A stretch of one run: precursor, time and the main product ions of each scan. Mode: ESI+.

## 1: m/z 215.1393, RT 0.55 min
84.958 , 17;
86.090 , 7;
111.100 , 7;
114.054 , 6;
116.069 , 50;
117.075 , 8;
130.062 , 9;
158.012 , 9;
190.966 , 6;
192.002 , 11;
193.038 , 6;
203.937 , 6;
211.205 , 7;
215.136 , 100

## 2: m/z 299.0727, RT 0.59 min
124.083 , 6;
140.999 , 5;
144.079 , 5;
164.989 , 5;
166.083 , 6;
190.962 , 5;
197.034 , 5;
198.047 , 6;
208.101 , 6;
239.085 , 5;
271.902 , 5;
280.114 , 8;
281.961 , 6;
299.073 , 100

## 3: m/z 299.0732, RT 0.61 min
113.095 , 7;
130.013 , 6;
150.077 , 6;
165.058 , 8;
175.148 , 9;
196.105 , 7;
218.989 , 6;
231.032 , 9;
246.121 , 9;
252.124 , 7;
254.115 , 16;
259.988 , 8;
295.005 , 7;
299.072 , 100

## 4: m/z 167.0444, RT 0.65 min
84.959 , 32;
103.056 , 5;
116.966 , 3;
118.065 , 3;
120.081 , 100;
120.953 , 4;
121.083 , 14;
124.086 , 13;
125.082 , 4;
125.986 , 4;
143.995 , 26;
149.971 , 4;
162.006 , 16

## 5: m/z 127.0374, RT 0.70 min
82.065 , 6;
84.961 , 15;
102.970 , 10;
127.038 , 100

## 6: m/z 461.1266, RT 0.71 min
164.119 , 6;
213.072 , 6;
225.119 , 8;
239.140 , 9;
299.071 , 9;
300.067 , 8;
316.057 , 8;
316.948 , 6;
335.091 , 9;
347.656 , 6;
400.447 , 7;
401.101 , 7;
431.193 , 7;
461.126 , 100

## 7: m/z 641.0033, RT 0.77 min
191.064 , 68;
254.926 , 90;
267.090 , 68;
346.963 , 59;
372.992 , 59;
417.486 , 78;
452.865 , 76;
462.384 , 68;
583.235 , 59;
586.829 , 63;
597.977 , 59;
602.025 , 100;
622.027 , 61;
623.040 , 61

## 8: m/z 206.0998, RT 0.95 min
115.055 , 3;
118.065 , 18;
132.079 , 10;
143.074 , 8;
144.080 , 17;
146.060 , 57;
147.063 , 3;
159.091 , 12;
160.095 , 3;
170.060 , 4;
188.071 , 100;
189.071 , 11

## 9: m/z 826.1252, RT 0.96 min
188.072 , 31;
189.073 , 11;
203.055 , 14;
205.103 , 27;
206.102 , 9;
395.966 , 10;
436.497 , 11;
484.146 , 9;
540.002 , 24;
558.022 , 13;
621.876 , 9;
622.028 , 100;
623.008 , 11;
644.010 , 12

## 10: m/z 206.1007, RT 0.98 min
118.064 , 8;
119.068 , 4;
130.065 , 4;
132.081 , 5;
142.067 , 6;
143.074 , 5;
144.081 , 10;
146.060 , 40;
147.064 , 7;
159.088 , 7;
170.060 , 5;
188.070 , 100;
189.073 , 7

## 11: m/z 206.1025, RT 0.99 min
105.034 , 3;
118.066 , 14;
132.078 , 7;
143.070 , 4;
144.079 , 12;
146.061 , 35;
147.064 , 4;
159.092 , 8;
170.061 , 4;
188.071 , 100;
189.075 , 16

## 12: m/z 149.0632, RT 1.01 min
77.041 , 62;
78.997 , 64;
99.003 , 64;
105.031 , 100;
126.972 , 52;
130.050 , 83;
130.087 , 50;
132.012 , 76;
138.025 , 74;
146.010 , 45

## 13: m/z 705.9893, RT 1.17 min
206.951 , 9;
247.895 , 7;
351.955 , 8;
419.019 , 8;
439.174 , 9;
492.411 , 8;
571.881 , 7;
602.013 , 26;
606.157 , 8;
625.529 , 7;
644.012 , 100;
645.010 , 8;
653.936 , 8;
705.987 , 28

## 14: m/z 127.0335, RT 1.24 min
84.959 , 100;
86.061 , 12;
99.043 , 11;
102.972 , 23;
104.966 , 18;
108.048 , 14;
120.985 , 20

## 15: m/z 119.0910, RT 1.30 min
118.087 , 100;
118.122 , 12;
119.087 , 12

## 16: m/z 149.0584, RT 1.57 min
102.053 , 6;
105.034 , 5;
120.029 , 6;
122.022 , 7;
130.007 , 5;
130.050 , 5;
138.029 , 7;
149.059 , 100

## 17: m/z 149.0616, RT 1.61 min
97.000 , 5;
105.003 , 7;
105.036 , 10;
120.024 , 10;
130.960 , 10;
131.014 , 10;
132.005 , 8;
135.028 , 7;
149.058 , 100

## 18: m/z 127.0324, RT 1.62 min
83.069 , 13;
84.043 , 12;
84.958 , 100;
98.982 , 11;
99.005 , 16;
102.964 , 14;
103.972 , 10;
116.031 , 17

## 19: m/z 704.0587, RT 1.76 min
88.058 , 9;
138.057 , 10;
254.921 , 10;
290.114 , 9;
316.097 , 9;
328.064 , 12;
384.926 , 8;
397.698 , 10;
398.259 , 9;
479.976 , 9;
484.363 , 14;
582.024 , 11;
602.021 , 15;
644.010 , 100

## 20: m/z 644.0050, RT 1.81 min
125.990 , 2;
229.047 , 2;
301.026 , 2;
375.134 , 3;
383.916 , 3;
447.918 , 2;
595.646 , 2;
598.664 , 2;
602.008 , 6;
622.026 , 3;
640.343 , 4;
641.007 , 12;
642.010 , 2;
644.011 , 100

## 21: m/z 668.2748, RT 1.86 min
260.106 , 11;
285.082 , 13;
302.112 , 8;
319.138 , 18;
337.109 , 15;
393.097 , 8;
437.971 , 9;
443.125 , 14;
508.971 , 14;
522.223 , 29;
622.024 , 100;
622.072 , 9;
623.038 , 23;
668.266 , 11

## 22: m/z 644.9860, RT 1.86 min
212.926 , 56;
242.014 , 79;
315.007 , 77;
333.130 , 62;
359.038 , 56;
365.140 , 59;
370.949 , 97;
506.746 , 59;
514.559 , 100;
572.827 , 74;
602.027 , 90;
605.349 , 87;
641.330 , 72;
643.331 , 87

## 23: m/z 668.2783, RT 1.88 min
90.977 , 9;
146.061 , 11;
171.113 , 11;
187.107 , 11;
256.108 , 10;
285.092 , 18;
314.977 , 9;
522.209 , 10;
540.021 , 13;
558.027 , 31;
621.945 , 15;
622.033 , 100;
623.060 , 11;
668.272 , 23

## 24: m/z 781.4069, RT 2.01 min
141.102 , 11;
169.095 , 11;
171.112 , 9;
181.095 , 8;
187.110 , 44;
197.133 , 8;
204.087 , 13;
205.105 , 8;
355.196 , 16;
367.201 , 21;
553.288 , 8;
613.752 , 8;
638.304 , 11;
781.408 , 100

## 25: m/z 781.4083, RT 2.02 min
187.106 , 33;
188.112 , 6;
199.111 , 9;
204.090 , 6;
209.089 , 6;
229.116 , 14;
296.170 , 7;
355.198 , 15;
356.202 , 15;
367.199 , 15;
438.517 , 6;
553.304 , 14;
644.009 , 9;
781.409 , 100

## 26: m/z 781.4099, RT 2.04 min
157.085 , 11;
171.111 , 12;
187.107 , 21;
188.104 , 7;
199.105 , 20;
259.155 , 7;
355.197 , 33;
367.198 , 19;
368.198 , 8;
553.300 , 14;
554.313 , 10;
595.300 , 7;
596.298 , 7;
781.408 , 100

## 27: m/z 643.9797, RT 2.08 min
185.117 , 12;
197.124 , 13;
205.086 , 12;
236.061 , 15;
247.946 , 15;
291.260 , 18;
370.900 , 14;
386.068 , 15;
596.911 , 12;
602.022 , 22;
624.178 , 13;
641.023 , 100;
641.508 , 22;
641.712 , 13

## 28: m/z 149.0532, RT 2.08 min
100.976 , 58;
105.035 , 88;
122.017 , 100;
123.968 , 40;
124.128 , 40;
131.089 , 78;
132.099 , 43;
140.032 , 58

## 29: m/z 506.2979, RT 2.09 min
101.068 , 5;
136.954 , 7;
195.114 , 6;
207.025 , 6;
215.135 , 15;
232.973 , 6;
268.939 , 7;
312.187 , 15;
409.252 , 6;
410.004 , 6;
410.248 , 6;
470.107 , 6;
486.753 , 5;
506.296 , 100

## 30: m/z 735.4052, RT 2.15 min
141.099 , 9;
169.102 , 24;
266.155 , 40;
274.105 , 10;
274.137 , 23;
371.193 , 63;
372.197 , 34;
388.664 , 8;
462.280 , 12;
539.635 , 8;
558.106 , 9;
578.817 , 9;
622.037 , 9;
735.405 , 100

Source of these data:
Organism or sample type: Homo sapiens
Instrument: impact
Preparation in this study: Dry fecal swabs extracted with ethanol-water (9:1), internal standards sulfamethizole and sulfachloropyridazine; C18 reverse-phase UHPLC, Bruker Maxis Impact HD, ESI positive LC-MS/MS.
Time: day 12
Method: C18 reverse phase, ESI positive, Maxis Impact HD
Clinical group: healthy
Material: feces
Extract: ethanol-water (9:1)
Data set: Malawi Legume Study
